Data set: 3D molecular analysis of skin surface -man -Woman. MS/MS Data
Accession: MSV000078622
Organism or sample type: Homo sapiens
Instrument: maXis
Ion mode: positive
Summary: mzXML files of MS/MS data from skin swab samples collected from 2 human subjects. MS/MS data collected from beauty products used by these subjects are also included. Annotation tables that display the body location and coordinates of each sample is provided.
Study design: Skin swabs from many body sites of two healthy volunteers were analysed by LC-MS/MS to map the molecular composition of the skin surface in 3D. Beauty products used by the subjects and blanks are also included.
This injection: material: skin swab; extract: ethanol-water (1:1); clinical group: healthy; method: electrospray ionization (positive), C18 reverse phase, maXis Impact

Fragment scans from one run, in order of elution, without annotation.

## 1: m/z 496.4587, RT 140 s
<mz_array>106.0298 118.9026 154.0651 155.0543 175.0665 185.0782 186.0786 189.0571 194.0581 227.0867 243.0402 259.0812 275.0930 284.8276 300.1120 305.0511 311.1175 317.1161 347.1374 430.0940 430.6637 449.1465</mz_array>
<intensity_array>40 33 34 33 52 100 48 47 39 60 33 37 39 34 35 35 36 33 35 43 33 33</intensity_array>

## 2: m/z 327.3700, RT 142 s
<mz_array>76.9506 120.0815 144.1076 158.0893 163.0512 173.0740 221.0710 221.1364 247.1147 267.1190 267.2654 273.1001 275.0469 285.2763 286.2831 292.0628 303.2917 305.0859 306.1608 310.1953 313.9916 325.1927</mz_array>
<intensity_array>40 40 43 35 34 40 42 34 31 39 46 44 49 100 36 34 33 37 34 48 37 32</intensity_array>

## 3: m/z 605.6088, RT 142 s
<mz_array>165.0569 211.0919 242.1632 244.1303 298.8827 313.9564 377.1202 441.2997 457.2159 475.1690 481.2957 498.0445 507.1624 507.5210 515.6987 520.2952 543.0925 559.2787 564.6135 572.0467 601.0990 602.8271</mz_array>
<intensity_array>83 87 62 96 74 79 62 77 83 57 79 60 74 85 100 70 62 58 66 70 96 89</intensity_array>

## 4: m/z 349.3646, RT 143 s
<mz_array>157.1026 159.0916 179.8962 185.0770 191.8581 211.0728 220.0220 220.1017 233.1149 264.7147 294.1203 311.1246 315.0821 333.0911 347.1857</mz_array>
<intensity_array>69 52 80 66 100 56 52 69 64 67 57 48 57 57 52</intensity_array>

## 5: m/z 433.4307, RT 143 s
<mz_array>135.0074 159.0289 173.1159 257.1296 284.1095 302.1405 327.1476 328.9026 331.9010 339.0001 341.1908 347.2080 355.0415 371.0550 381.8141 397.2034 399.1449 403.1581 417.0880 426.1623 430.9281 431.1388</mz_array>
<intensity_array>97 47 82 42 53 100 60 77 61 44 52 35 71 53 90 47 53 21 73 52 81 84</intensity_array>

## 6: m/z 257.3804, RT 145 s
<mz_array>107.0938 199.0374 219.2198 221.1153 234.1155 237.0259 237.2189 238.1914 240.0452 255.1234</mz_array>
<intensity_array>84 30 100 62 68 66 72 66 10 84</intensity_array>

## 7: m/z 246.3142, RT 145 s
<mz_array>111.0837 117.9132 128.9479 131.0009 131.0441 133.9644 135.0004 149.9070 165.0926 176.9752 186.9237 192.0703 197.0745 200.0634 203.9292 203.9718 204.9847 211.1352 211.9919 217.0833 227.1624 230.0475</mz_array>
<intensity_array>93 66 36 46 46 66 83 76 81 66 58 51 37 53 61 71 75 100 85 56 81 73</intensity_array>

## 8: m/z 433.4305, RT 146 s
<mz_array>142.9373 147.0534 213.0421 219.0757 219.8509 225.8181 237.1073 241.0623 242.1386 243.0932 268.0729 268.9728 269.0413 302.0734 342.0552 343.1086 388.0017 396.9301 397.1441 401.2111 405.0504 426.6556</mz_array>
<intensity_array>54 68 51 76 59 69 90 56 76 93 68 49 56 47 100 47 68 59 54 51 75 97</intensity_array>

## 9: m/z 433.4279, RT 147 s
<mz_array>131.0054 139.0366 209.0788 215.1323 227.0425 249.0640 263.1081 283.0070 323.2185 334.1268 342.0329 345.0682 345.1643 347.0448 351.3356 359.8227 415.1072 420.9492 431.1263</mz_array>
<intensity_array>52 100 61 72 91 63 98 9 81 56 54 81 83 63 65 11 57 78 59</intensity_array>

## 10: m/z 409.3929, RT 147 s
<mz_array>124.0361 133.0631 147.9813 170.0612 177.0546 192.1475 223.0368 263.0855 279.0942 282.0539 305.1554 305.1832 320.1031 321.2362 341.2091 354.2208 376.1740 380.1983 382.9969 390.2309 395.8126 407.1900</mz_array>
<intensity_array>77 53 100 75 60 49 77 45 79 64 51 94 45 87 57 85 55 62 47 64 70 92</intensity_array>

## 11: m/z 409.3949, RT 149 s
<mz_array>111.0439 133.0263 212.1134 215.0971 256.0171 261.1300 268.0790 287.0886 297.0999 324.1778 327.9757 331.9261 348.1056 351.0744 351.3354 367.0563 371.2004 389.8691 392.3640 401.1587 403.1659 407.1854</mz_array>
<intensity_array>67 60 64 63 40 44 73 44 57 46 100 17 71 67 43 56 36 16 29 56 47 89</intensity_array>

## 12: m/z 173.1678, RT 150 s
<mz_array>116.1052 128.9861 132.0551 136.0682 151.0199 153.0883 155.1062 157.0851 157.9995 158.1092 171.0590</mz_array>
<intensity_array>75 78 93 64 87 82 100 67 69 91 73</intensity_array>

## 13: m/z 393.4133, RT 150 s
<mz_array>116.0667 140.0710 156.9531 167.0312 193.0893 209.0731 229.1703 245.1138 264.1130 269.0804 273.0575 275.0768 281.1158 303.1118 309.0400 310.8791 321.0831 327.0578 340.7353 349.1834 371.1969 382.1059</mz_array>
<intensity_array>62 59 91 76 63 100 85 57 62 57 81 81 79 60 71 59 68 65 59 90 63 82</intensity_array>

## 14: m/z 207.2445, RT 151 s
<mz_array>151.1399 163.1071 165.0876 189.0463</mz_array>
<intensity_array>100 73 98 80</intensity_array>

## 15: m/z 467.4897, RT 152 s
<mz_array>124.0361 135.0999 154.9280 186.1221 187.0843 209.0788 228.1202 280.0558 287.1461 296.0413 311.0615 323.2187 332.0134 353.0983 369.0378 376.0506 399.8290 419.1794 452.1880 464.6790 464.9450 465.2154</mz_array>
<intensity_array>68 98 51 63 53 85 59 90 64 85 66 56 80 75 61 56 68 100 56 58 86 78</intensity_array>

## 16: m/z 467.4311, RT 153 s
<mz_array>102.0581 123.0673 137.1170 141.0876 178.0249 209.1161 210.1129 219.0548 221.0768 229.9871 276.7919 283.1476 295.1106 322.3890 353.2103 366.9802 377.1200 380.0275 385.1805 409.0483 431.1923 442.9479</mz_array>
<intensity_array>60 55 53 68 71 48 56 35 58 47 42 45 55 40 62 36 66 68 100 44 53 44</intensity_array>

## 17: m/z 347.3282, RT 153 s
<mz_array>105.8926 127.0322 137.0588 141.0711 147.0412 151.0786 169.0558 175.0823 182.0536 197.0896 209.0183 211.0717 236.8757 241.0497 242.0919 275.1227 279.0974 301.1122 302.1111 311.1352 333.0945 345.1531</mz_array>
<intensity_array>40 42 50 44 46 41 48 41 43 41 55 53 44 45 43 43 50 100 45 45 41 45</intensity_array>

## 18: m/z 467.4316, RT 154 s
<mz_array>110.0668 137.0587 169.1101 191.0292 207.0637 208.2250 263.1014 281.8198 288.1177 296.1265 311.1208 347.1075 367.1020 378.3109 384.1969 406.0074 408.2798 431.0020 434.3214 455.2434 464.0268 465.8245</mz_array>
<intensity_array>73 60 54 69 66 43 90 45 85 51 49 100 54 66 9 51 78 30 39 60 42 46</intensity_array>

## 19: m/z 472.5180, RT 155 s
<mz_array>267.1025 274.7135 309.1270 315.0818 319.0962 326.1476 337.0755 337.1083 356.9370 372.9313 373.0735 373.1234 378.0710 381.9693 390.8204 413.2614 413.9442 426.0839 433.9607 455.2532 469.2320 470.1246</mz_array>
<intensity_array>83 83 79 79 87 100 67 73 85 87 85 71 65 83 65 90 85 71 85 71 79 81</intensity_array>

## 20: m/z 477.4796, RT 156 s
<mz_array>120.0792 123.0430 128.9207 131.0509 181.0829 188.0648 193.0587 226.8595 229.1730 229.9961 253.1343 259.0793 299.1164 301.1606 315.1171 335.1384 346.1814 387.0884 413.2320 445.1406 475.1165 475.1686</mz_array>
<intensity_array>69 77 48 100 48 67 60 83 60 100 67 73 60 58 85 65 63 48 79 65 71 79</intensity_array>

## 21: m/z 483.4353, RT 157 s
<mz_array>104.0700 122.0343 137.0565 137.0751 163.0460 187.8661 196.0478 208.9492 229.9781 250.0824 267.1551 315.1224 329.1154 335.0876 351.1453 372.0098 381.0444 399.2401 419.0162 422.1570 464.2413 480.6802</mz_array>
<intensity_array>72 75 83 89 83 63 74 66 63 82 71 100 62 63 66 77 72 74 63 62 58 57</intensity_array>

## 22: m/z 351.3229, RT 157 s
<mz_array>78.9992 120.0771 157.0402 159.1141 160.1348 183.0725 188.0734 218.0576 233.0298 235.1029 250.0778 258.0588 265.1388 275.0699 288.0773 301.1124 311.7179 318.1764 325.8100 336.0024 349.1570 349.1862</mz_array>
<intensity_array>51 79 60 89 63 77 61 86 67 81 100 84 65 77 95 89 63 54 67 61 53 63</intensity_array>

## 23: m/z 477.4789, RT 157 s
<mz_array>112.0842 127.0749 132.1100 137.0821 179.9041 184.9403 191.0183 194.0719 204.0655 220.0012 245.1229 249.0639 266.1636 272.1177 276.9873 278.9346 295.1071 324.1241 327.0431 372.1518 413.1375 475.1775</mz_array>
<intensity_array>57 59 49 62 59 44 50 57 59 53 62 47 47 53 62 49 100 48 68 52 72 50</intensity_array>

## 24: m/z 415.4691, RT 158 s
<mz_array>98.9761 114.0518 133.0872 159.0865 185.1623 199.9592 201.0016 201.0496 204.9960 219.1167 233.0115 251.0430 263.0531 264.1160 323.0753 324.9952 327.2194 342.1027 359.1435 371.2216 409.6844 410.4701</mz_array>
<intensity_array>43 33 100 48 39 40 32 43 40 47 45 42 46 43 50 55 34 36 39 38 47 75</intensity_array>

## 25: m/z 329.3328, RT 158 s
<mz_array>103.0535 107.0505 127.0502 140.0614 154.0820 163.0689 165.0721 201.9166 211.0686 215.1176 233.0905 234.0789 241.1423 255.9884 269.1292 275.0699 281.9134 282.3513 286.2789 289.9987 295.1311 296.1677</mz_array>
<intensity_array>32 100 39 45 46 32 50 40 37 59 48 51 50 35 68 43 52 42 35 48 52 44</intensity_array>

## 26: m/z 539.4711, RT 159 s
<mz_array>119.9093 144.8681 156.0643 188.8875 206.9264 215.8829 229.1159 248.9195 291.0878 297.1273 313.0860 395.1161 417.1447 418.1003 454.2719 456.0463 467.2043 494.2294 496.2253 498.5062 502.5617 537.2564</mz_array>
<intensity_array>46 47 40 43 49 46 49 47 63 100 44 44 46 44 57 72 49 63 45 48 48 55</intensity_array>

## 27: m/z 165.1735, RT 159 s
<mz_array>95.0101 106.0421 120.0771 125.9871 131.0427 145.9887 154.0549 163.0740</mz_array>
<intensity_array>65 100 71 73 67 77 96 81</intensity_array>

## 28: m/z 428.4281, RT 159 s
<mz_array>164.9622 177.1048 184.0727 185.0756 189.0954 191.0320 204.0371 227.1294 227.7746 234.9961 267.1612 284.1362 302.9625 365.0235 366.1078 371.1188 380.4000 385.1962 415.2476 421.7414 425.8582 426.2853</mz_array>
<intensity_array>51 41 58 67 42 43 46 39 43 46 51 55 39 52 53 63 58 40 100 42 74 46</intensity_array>

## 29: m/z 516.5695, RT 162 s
<mz_array>115.0378 143.1180 195.0294 202.0580 239.1535 244.1282 253.0869 261.1332 327.0826 350.1877 352.1527 368.0177 418.9144 422.4936 433.0329 461.4118 462.9004 486.7851 499.1683 499.2694 500.2736 501.2733</mz_array>
<intensity_array>28 22 31 27 26 28 28 35 24 28 26 28 29 29 21 21 28 27 34 100 37 25</intensity_array>

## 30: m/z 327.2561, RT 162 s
<mz_array>123.1137 124.0471 128.0502 131.0031 137.0541 163.0739 166.0835 175.0383 189.0598 205.0473 207.0982 266.1214 267.1546 269.0440 281.0822 285.1063 285.2762 286.2810 287.9929 309.0782 311.2473 325.1172</mz_array>
<intensity_array>56 61 46 48 46 42 42 100 42 41 46 59 43 61 42 56 69 63 49 44 71 49</intensity_array>

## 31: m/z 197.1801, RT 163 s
<mz_array>109.0629 113.9625 129.0405 133.0882 137.0960 150.1384 151.0957 156.0990 156.9578 157.0601 161.0424 165.0490 179.1043 195.1192</mz_array>
<intensity_array>78 83 100 72 66 98 69 78 71 72 98 67 57 98</intensity_array>

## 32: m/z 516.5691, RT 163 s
<mz_array>138.0856 155.8828 171.1474 187.0678 191.0814 217.1066 223.1525 236.0250 239.1257 240.9291 250.0854 261.1267 262.1501 305.1598 307.1152 310.0583 378.7831 426.0961 481.2560 496.3358 499.2734 500.2789</mz_array>
<intensity_array>25 21 19 18 22 22 18 20 20 18 21 25 18 21 23 21 21 21 19 18 100 46</intensity_array>

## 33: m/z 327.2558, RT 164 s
<mz_array>101.1335 106.0728 121.0274 131.1055 145.0190 159.0764 171.1188 175.0315 177.0544 181.1017 184.8969 204.9788 229.7788 234.0026 247.9785 250.0162 253.0520 268.1604 271.0354 285.2795 303.2879 325.1565</mz_array>
<intensity_array>74 71 100 63 54 57 57 71 83 55 60 74 80 60 65 85 63 58 60 60 55 82</intensity_array>

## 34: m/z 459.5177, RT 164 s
<mz_array>131.0691 133.0856 177.1140 198.0251 226.0091 235.0814 237.0042 237.9793 280.0388 309.1830 311.0927 317.0627 351.0444 354.2055 355.9527 356.9858 371.2237 399.2519 415.2472 420.9488 443.1570 457.2264</mz_array>
<intensity_array>60 100 93 78 62 55 60 80 62 70 73 83 72 62 78 75 65 73 58 87 68 63</intensity_array>

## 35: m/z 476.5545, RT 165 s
<mz_array>97.1260 143.1203 177.1095 187.9942 221.1270 260.8920 265.1613 309.1958 327.2084 337.0900 358.1410 371.2146 385.2545 387.0806 397.2426 416.2914 428.1646 446.1108 451.1133 459.2818 460.2792 460.3265</mz_array>
<intensity_array>16 26 28 13 13 13 19 28 12 12 14 16 13 14 13 15 12 17 16 100 24 19</intensity_array>

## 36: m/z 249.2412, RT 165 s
<mz_array>117.0698 119.0501 128.0591 128.9840 129.0676 142.0393 143.0798 144.0628 157.0725 158.0666 159.0799 173.0529 174.0647 183.0967 190.0953 201.0889 207.0952 217.0919 230.0956 231.1112 233.0722 247.1832</mz_array>
<intensity_array>76 56 100 56 71 55 48 69 79 63 57 52 60 56 73 55 64 53 60 51 61 53</intensity_array>

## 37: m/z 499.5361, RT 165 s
<mz_array>109.0276 110.0731 138.0599 251.1154 251.1879 257.1285 267.1503 268.1483 291.1213 307.1640 317.0096 323.2361 325.0058 341.1904 357.1175 397.2386 425.0658 430.0565 434.5038 468.5468 497.2341 497.9996</mz_array>
<intensity_array>44 34 38 34 32 34 100 31 31 35 35 31 30 35 35 30 35 45 50 44 86 32</intensity_array>

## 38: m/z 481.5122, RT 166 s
<mz_array>156.0766 207.0989 262.9691 263.1046 280.1388 304.1202 315.1277 322.0960 326.0937 327.0142 329.0611 333.1270 334.7233 418.1245 420.1246 425.2094 471.6574 474.0112 474.2278 479.0237 479.5028 479.9081</mz_array>
<intensity_array>88 72 81 70 72 65 61 58 75 63 60 60 100 61 60 70 95 95 65 89 82 77</intensity_array>

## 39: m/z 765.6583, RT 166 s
<mz_array>81.8811 126.0541 128.0366 181.0481 277.1031 283.0571 367.0982 391.0210 394.1435 441.1428 483.2835 499.2215 571.0567 575.2249 605.2228 608.2027 643.0934 649.1223 671.2436 675.2242 720.1287 746.6937</mz_array>
<intensity_array>66 100 88 74 83 81 78 76 62 69 95 95 69 64 67 74 69 69 62 67 93 67</intensity_array>

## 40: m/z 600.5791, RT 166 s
<mz_array>106.1076 156.0543 169.0195 204.0749 205.0216 205.0757 219.1019 220.1014 227.2402 249.1097 250.1174 260.0314 267.1187 267.1552 271.0158 331.1616 347.0927 417.2177 445.0902 453.0468 523.1443 549.7105</mz_array>
<intensity_array>15 14 14 28 15 22 17 14 20 100 21 15 55 15 16 16 14 14 16 15 15 16</intensity_array>

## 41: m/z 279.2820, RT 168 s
<mz_array>75.8878 87.9658 105.0669 127.0414 131.0463 139.1092 143.0465 157.0974 160.9086 161.9122 177.1603 179.0590 181.0374 199.0569 199.0990 211.0759 217.1036 221.0441 237.0996 254.0151 267.0826 277.1033</mz_array>
<intensity_array>65 69 98 100 78 69 98 78 65 71 73 75 71 69 65 86 92 78 75 86 100 69</intensity_array>

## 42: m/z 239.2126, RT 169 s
<mz_array>74.9099 115.0634 118.8700 123.0651 123.1247 128.9682 139.0553 158.0666 159.0413 160.0516 165.1232 167.0361 175.0638 181.1255 187.0678 189.0898 199.0934 219.0047 219.0952 220.0985</mz_array>
<intensity_array>69 52 42 47 32 9 68 49 54 60 46 47 43 48 48 100 38 51 99 38</intensity_array>

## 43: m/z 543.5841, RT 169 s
<mz_array>85.9564 97.0300 114.0305 125.0575 177.1101 183.0321 199.0598 217.1037 218.0928 219.1048 239.1517 267.1675 287.1593 305.1661 319.0713 325.1350 327.0789 329.1370 433.1073 473.1841 500.2757 541.2572</mz_array>
<intensity_array>60 83 77 74 62 64 57 66 53 60 66 55 82 55 61 74 69 53 57 55 62 100</intensity_array>

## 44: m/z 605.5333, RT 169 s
<mz_array>127.0815 169.0946 178.0646 181.0482 279.1206 303.1632 337.1010 381.1025 398.1395 409.0119 409.1608 422.0233 469.2535 474.1239 483.5067 486.1705 497.5824 537.9524 543.1337 545.1992 571.4372 587.3273</mz_array>
<intensity_array>87 100 83 90 87 92 98 87 90 81 83 92 92 87 83 92 87 87 90 94 96 85</intensity_array>

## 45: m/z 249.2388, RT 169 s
<mz_array>116.0558 130.9985 137.9430 144.0550 145.1053 147.0798 158.9560 160.0491 161.0551 169.0972 177.0465 184.0511 189.0844 203.1399 204.0746 204.1223 207.0638 209.1131 237.1820 247.0894</mz_array>
<intensity_array>89 43 91 64 70 100 70 62 66 66 83 75 85 74 77 70 79 55 77 55</intensity_array>

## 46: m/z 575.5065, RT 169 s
<mz_array>120.0836 133.0860 201.0946 225.9912 229.1821 235.0906 243.1238 253.1660 265.1387 280.0988 283.0035 304.9779 308.0085 308.9486 369.2171 397.1198 453.1655 485.3066 494.1529 521.0712 529.6636 573.2032</mz_array>
<intensity_array>67 66 84 90 87 72 69 67 75 100 84 66 75 62 69 95 80 64 77 90 85 67</intensity_array>

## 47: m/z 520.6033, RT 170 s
<mz_array>133.0848 134.0817 137.0634 149.8606 177.1144 189.1090 199.0710 201.0890 205.0216 219.0980 220.1192 265.1632 268.0855 398.1355 406.1036 446.1740 449.3233 454.4244 462.2711 489.9818 503.3063 504.3032</mz_array>
<intensity_array>13 11 16 14 19 11 13 22 10 32 11 11 11 11 12 12 11 10 11 10 100 22</intensity_array>

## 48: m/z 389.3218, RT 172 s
<mz_array>142.9964 148.0828 148.1191 149.0237 151.8988 157.0200 194.0495 198.0894 245.1133 301.0740 313.0327 313.2792 314.0404 314.1215 315.7776 329.9674 335.1782 337.0094 343.0708 347.1739 357.2262 362.6509</mz_array>
<intensity_array>85 77 68 60 52 67 60 100 65 77 90 63 93 80 78 72 62 70 43 23 73 42</intensity_array>

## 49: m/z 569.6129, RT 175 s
<mz_array>137.0590 158.0265 164.0459 177.0491 223.0632 249.1193 250.0633 268.1245 311.1418 315.0322 325.0882 337.2215 360.1205 363.0756 407.1627 412.0637 437.6533 452.1788 487.3160 488.7314 522.1343 526.5052</mz_array>
<intensity_array>63 55 58 56 69 77 72 59 61 62 72 61 59 79 61 68 73 65 69 73 76 100</intensity_array>

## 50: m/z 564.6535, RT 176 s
<mz_array>132.8610 133.0838 134.0909 178.0751 250.1136 263.1594 265.1548 283.1573 310.1982 320.1062 323.1394 385.0630 387.1430 399.2278 459.2806 505.1252 515.2596 518.1588 547.3300 548.3344 548.9919 562.7985</mz_array>
<intensity_array>21 22 20 20 19 24 20 22 22 19 25 24 24 21 27 21 26 19 100 38 19 27</intensity_array>

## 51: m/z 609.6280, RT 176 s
<mz_array>111.9745 139.0388 167.1132 206.9930 217.0859 281.0652 293.1344 303.0833 309.0254 343.0562 419.0605 451.0540 495.0243 502.1017 504.6017 518.5847 531.2076 547.3242 565.4072 579.2114 584.7076 607.2200</mz_array>
<intensity_array>75 77 83 82 62 62 72 63 85 63 57 73 55 65 72 63 62 72 63 100 70 73</intensity_array>

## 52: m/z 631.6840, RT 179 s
<mz_array>106.0338 131.0485 131.0668 133.0813 151.0687 177.1081 195.1016 201.1087 219.1401 239.1441 261.1309 269.0669 305.1573 319.1672 329.6749 366.1494 393.2028 481.2777 482.2691 499.2793 543.3012 565.6393</mz_array>
<intensity_array>60 63 56 55 56 99 71 58 69 66 56 71 82 60 63 64 100 69 58 56 69 56</intensity_array>

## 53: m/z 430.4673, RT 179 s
<mz_array>75.1081 80.0406 99.0394 115.0394 159.0640 168.0689 169.0712 179.0670 181.0561 189.0980 195.1738 216.1232 245.1259 250.1487 275.0631 312.0585 314.0900 402.9898 413.0580 415.1351 428.1234 428.2263</mz_array>
<intensity_array>23 20 20 16 67 19 15 24 19 16 17 100 19 17 17 19 19 28 19 17 23 16</intensity_array>

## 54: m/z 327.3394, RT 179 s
<mz_array>127.0725 128.8958 131.0030 156.0567 166.0859 183.0482 208.0988 219.1195 222.7454 223.0454 249.1579 257.1484 261.1234 267.1499 274.1399 275.1786 285.2803 286.0712 290.0934 296.0751 296.1504 325.1958</mz_array>
<intensity_array>56 51 63 51 54 51 64 100 52 52 60 64 54 76 53 54 91 56 54 53 53 88</intensity_array>

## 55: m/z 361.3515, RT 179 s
<mz_array>106.0768 119.0458 131.0850 148.0514 151.0712 157.0600 163.0764 165.0567 182.0884 200.1842 207.0322 207.1066 221.1151 232.0738 250.0822 273.0800 299.0455 301.1225 315.1241 316.1139 343.1654 359.1470</mz_array>
<intensity_array>89 79 82 93 77 81 77 89 72 77 100 82 88 72 72 88 86 79 75 70 81 93</intensity_array>

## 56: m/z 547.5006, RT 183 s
<mz_array>118.0190 190.0899 256.1222 262.2340 264.1321 267.1156 267.1563 302.8412 307.1397 313.0015 313.0824 385.0634 405.1019 442.2487 462.1515 462.2199 525.9929 527.5228 530.4700 544.2891 544.7349 545.7106</mz_array>
<intensity_array>73 71 71 68 78 92 98 71 71 71 100 73 68 78 85 97 78 68 93 78 86 85</intensity_array>

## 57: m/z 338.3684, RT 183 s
<mz_array>119.0806 133.0831 154.0894 157.0851 161.0551 177.1067 197.1107 219.1202 233.0692 241.1282 251.0619 261.1332 263.1628 285.1565 294.1781 299.9120 305.1571 316.6803 318.8831 328.2028 329.1872 336.2140</mz_array>
<intensity_array>27 53 32 27 33 28 35 100 29 45 32 29 31 27 43 29 28 31 27 28 30 32</intensity_array>

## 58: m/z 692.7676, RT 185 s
<mz_array>209.0757 218.9870 239.1718 267.1545 274.0312 303.0697 323.1503 366.0924 428.1523 431.1631 438.8448 481.1686 497.1652 498.1683 510.1642 517.2039 573.0793 624.6285 651.1263 675.3804 677.4026 687.0851</mz_array>
<intensity_array>40 42 56 50 47 44 43 53 45 43 55 62 47 42 47 53 45 73 41 100 48 67</intensity_array>

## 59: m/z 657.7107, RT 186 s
<mz_array>136.0751 145.0980 245.0730 267.1577 283.1240 285.1309 313.0999 341.0691 354.1044 369.2208 382.9109 399.1604 424.1514 431.1259 431.6755 449.1882 493.1447 504.0836 569.3223 610.6341 637.3857 655.3268</mz_array>
<intensity_array>83 85 72 75 93 72 73 73 72 98 80 100 77 82 63 68 67 67 63 90 65 67</intensity_array>

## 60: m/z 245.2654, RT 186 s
<mz_array>90.8822 109.1024 125.0886 133.0974 134.0748 153.1227 161.0020 171.1024 172.1040 183.1909 185.1134 201.0607 205.0825 207.0780 223.0990 227.1231 243.2355</mz_array>
<intensity_array>18 75 14 62 68 75 48 68 71 55 64 100 98 61 61 64 95</intensity_array>
